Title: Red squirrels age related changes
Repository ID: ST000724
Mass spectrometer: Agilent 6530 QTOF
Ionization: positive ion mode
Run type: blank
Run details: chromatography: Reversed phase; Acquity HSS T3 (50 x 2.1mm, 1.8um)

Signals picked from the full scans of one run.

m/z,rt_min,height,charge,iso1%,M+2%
355.340,3.20,4.6e3,3,66,-
426.407,3.20,8.4e3,-,-,-
284.821,3.21,4.3e3,3,50,-
146.117,3.25,6.8e3,1,11,-
158.003,3.26,4.0e3,-,-,-
289.177,3.26,3.0e3,3,38,-
237.159,3.34,6.0e3,2,22,-
144.101,3.35,3.7e3,-,-,-
182.985,3.38,4.2e3,-,-,-
220.118,3.39,1.8e4,1,10,-
242.100,3.39,1.1e4,1,13,-
134.059,3.44,4.7e3,-,-,-
248.096,3.47,5.4e3,1,17,-
261.102,3.49,6.6e3,-,-,-
435.695,3.50,1.1e4,2,45,-
196.061,3.50,3.9e3,-,-,-
218.044,3.50,3.9e3,-,-,-
176.074,3.51,3.4e3,-,-,-
315.139,3.52,1.6e4,2,40,-
267.171,3.52,7.8e3,1,18,-
306.130,3.52,3.4e3,2,34,-
629.268,3.53,2.0e4,1,35,9
59.050,3.53,4.4e3,-,-,-
126.051,3.53,3.1e3,-,-,-
280.130,3.54,8.9e3,1,19,-
146.118,3.55,1.4e4,1,11,-
169.047,3.55,8.3e3,-,-,-
100.112,3.55,5.6e3,-,-,-
261.014,3.55,1.0e4,-,-,-
203.052,3.55,9.8e3,1,14,-
130.528,3.55,3.9e3,-,-,-
110.010,3.55,3.9e3,-,-,-
151.040,3.56,4.6e3,2,14,-
263.011,3.56,3.5e3,-,-,-
86.097,3.57,3.5e3,-,-,-
61.008,3.60,3.7e3,-,-,-
232.174,3.60,8.2e3,1,13,-
203.025,3.61,4.0e3,-,-,-
573.300,3.64,1.2e4,1,29,7
217.104,3.65,1.5e4,1,12,-
195.123,3.65,3.8e3,-,-,-
161.086,3.67,5.9e3,-,-,-
399.213,3.67,5.0e3,-,-,-
130.066,3.67,4.7e3,-,-,-
223.108,3.67,4.6e3,-,-,-
413.178,3.68,1.5e4,1,28,-
146.060,3.68,1.4e4,-,-,-
132.084,3.68,9.8e3,-,-,-
245.049,3.68,4.1e3,-,-,-
118.076,3.68,3.6e3,-,-,-
197.129,3.68,3.4e3,-,-,-
159.091,3.69,1.6e4,-,-,-
147.059,3.69,6.2e3,1,15,-
243.054,3.70,1.0e4,-,-,-
144.080,3.70,5.6e3,-,-,-
431.169,3.70,4.5e3,1,33,79
133.080,3.70,4.1e3,-,-,-
143.071,3.70,3.9e3,-,-,-
528.249,3.73,4.1e3,1,35,-
312.131,3.75,7.8e3,1,15,-
334.113,3.75,3.4e3,-,-,-
264.629,3.78,1.0e4,2,31,-
166.122,3.80,4.2e3,1,16,-
215.096,3.85,2.1e4,1,15,-
197.129,3.87,4.3e3,1,12,-
219.056,3.89,3.7e3,-,-,-
59.050,3.90,1.0e4,1,8,-
135.101,3.90,5.1e3,1,14,-
117.091,3.90,4.0e3,-,-,-
352.180,3.95,1.1e4,2,36,-
404.240,3.97,4.8e3,1,25,-
118.086,3.97,4.1e3,-,-,-
295.163,4.00,3.0e3,2,33,-
276.137,4.00,6.3e3,1,21,35
297.157,4.04,4.0e3,-,-,-
196.061,4.08,3.1e3,-,-,-
261.149,4.11,1.5e4,3,37,-
391.220,4.11,1.2e4,2,45,-
320.175,4.11,4.5e3,3,54,-
255.145,4.11,3.7e3,3,49,-
244.155,4.15,7.4e3,1,17,-
197.068,4.16,3.8e3,-,-,-
160.133,4.19,1.3e4,1,13,-
269.126,4.20,3.7e3,-,-,-
188.071,4.20,1.5e4,1,18,-
60.081,4.20,1.4e4,1,6,-
195.113,4.25,1.0e4,1,13,-
314.165,4.26,8.3e3,2,41,-
627.321,4.27,1.3e4,1,34,8
309.683,4.28,1.3e4,2,37,-
320.854,4.28,8.9e3,3,41,-
202.088,4.29,4.0e3,-,-,-
139.074,4.30,3.6e3,-,-,-
203.052,4.31,4.2e3,-,-,-
203.055,4.33,3.6e3,-,-,-
355.059,4.35,3.0e3,1,21,-
114.091,4.36,1.2e4,1,12,-
136.073,4.36,8.7e3,1,11,-
250.065,4.39,8.2e3,-,-,-
220.119,4.39,3.2e3,-,-,-
261.145,4.43,1.8e4,1,15,6
211.058,4.43,1.1e4,1,11,-
189.073,4.43,3.4e3,-,-,-
154.086,4.43,3.2e3,-,-,-
193.095,4.44,7.5e3,-,-,-
193.094,4.45,6.9e3,-,-,-
135.102,4.45,1.3e4,1,11,-
267.043,4.45,4.1e3,-,-,-
135.102,4.46,1.4e4,1,10,-
226.017,4.46,6.2e3,-,-,-
73.065,4.46,5.5e3,-,-,-
210.044,4.47,8.7e3,-,-,-
89.060,4.47,3.5e3,-,-,-
175.035,4.48,6.8e3,-,-,-
251.071,4.48,3.5e3,-,-,-
215.025,4.48,3.2e3,-,-,-
624.789,4.50,3.1e3,2,65,-
158.117,4.50,1.8e4,1,9,-
416.863,4.50,1.2e4,3,67,-
112.113,4.50,3.1e3,-,-,-
203.054,4.52,1.1e4,-,-,-
225.103,4.52,7.7e3,-,-,-
471.220,4.52,3.2e3,1,28,-
231.171,4.57,1.1e4,1,15,-
267.146,4.66,3.8e3,2,44,-
239.642,4.67,3.7e3,2,32,-
248.119,4.70,7.6e3,-,-,-
253.635,4.71,3.2e3,2,38,-
205.792,4.71,6.0e3,3,50,-
308.183,4.72,3.1e3,2,38,-
333.707,4.81,1.4e4,2,48,-
334.207,4.81,5.4e3,2,24,-
377.223,4.82,8.5e3,2,39,-
251.818,4.82,7.1e3,3,33,-
252.150,4.82,3.8e3,3,25,-
275.110,4.84,4.8e3,-,-,-
359.509,4.85,3.4e3,3,64,-
364.173,4.86,1.1e4,3,56,-
345.850,4.86,9.1e3,3,54,-
537.773,4.86,7.3e3,2,64,-
325.686,4.86,6.8e3,2,40,-
403.205,4.86,4.8e3,1,24,-
516.289,4.86,4.2e3,1,32,-
369.497,4.86,3.2e3,3,64,-
269.142,4.86,7.2e3,2,31,-
233.061,4.86,3.1e3,1,17,-
226.017,4.87,5.7e3,1,18,-
175.034,4.88,5.2e3,-,-,-
267.044,4.88,4.3e3,-,-,-
210.044,4.89,8.5e3,-,-,-
242.061,4.90,3.8e3,-,-,-
251.071,4.91,3.6e3,-,-,-
232.150,4.91,1.6e4,3,40,-
347.722,4.92,5.3e3,2,41,-
381.106,4.93,5.8e3,1,28,-
162.056,4.93,4.0e3,-,-,-
224.029,4.93,3.8e3,-,-,-
155.013,4.94,4.4e3,-,-,-
245.092,4.94,3.4e3,-,-,-
218.019,4.94,3.2e3,-,-,-
261.132,4.95,2.1e4,1,14,-
239.149,4.96,8.2e3,1,13,-
266.140,4.96,3.2e3,-,-,-
412.741,4.97,1.3e4,2,41,-
183.099,4.98,5.2e3,-,-,-
284.140,4.99,8.4e3,2,38,-
339.202,5.02,7.2e3,3,51,-
440.229,5.02,3.6e3,1,35,-
146.061,5.05,6.2e3,1,19,-
190.050,5.05,5.2e3,1,22,-
228.064,5.06,2.0e4,1,19,-
174.055,5.08,4.1e3,-,-,-
178.084,5.12,4.0e3,-,-,-
172.977,5.16,6.5e3,-,-,-
295.130,5.18,2.0e4,1,16,-
84.960,5.20,1.0e4,-,-,-
259.087,5.27,6.0e3,1,19,-
192.106,5.27,4.3e3,-,-,-
351.855,5.31,3.5e3,3,55,-
266.122,5.34,1.6e4,1,14,-
303.074,5.34,4.4e3,-,-,-
130.051,5.34,4.4e3,-,-,-
173.130,5.35,1.4e4,-,-,-
248.095,5.36,4.5e3,1,23,-
269.167,5.37,3.8e3,1,28,-
136.081,5.39,3.1e3,-,-,-
462.264,5.40,4.0e3,1,26,-
182.994,5.41,3.4e3,-,-,-
273.075,5.46,3.5e3,-,-,-
93.055,5.46,9.9e3,1,8,-
138.063,5.48,1.6e4,-,-,-
120.053,5.48,1.4e4,-,-,-
274.084,5.50,5.5e3,-,-,-
206.058,5.50,4.5e3,-,-,-
232.993,5.52,6.8e3,-,-,-
351.861,5.54,5.7e3,3,66,-
293.106,5.55,4.6e3,-,-,-
268.003,5.56,9.8e3,1,13,8
291.154,5.58,6.8e3,1,16,-
265.160,5.62,1.1e4,-,-,-
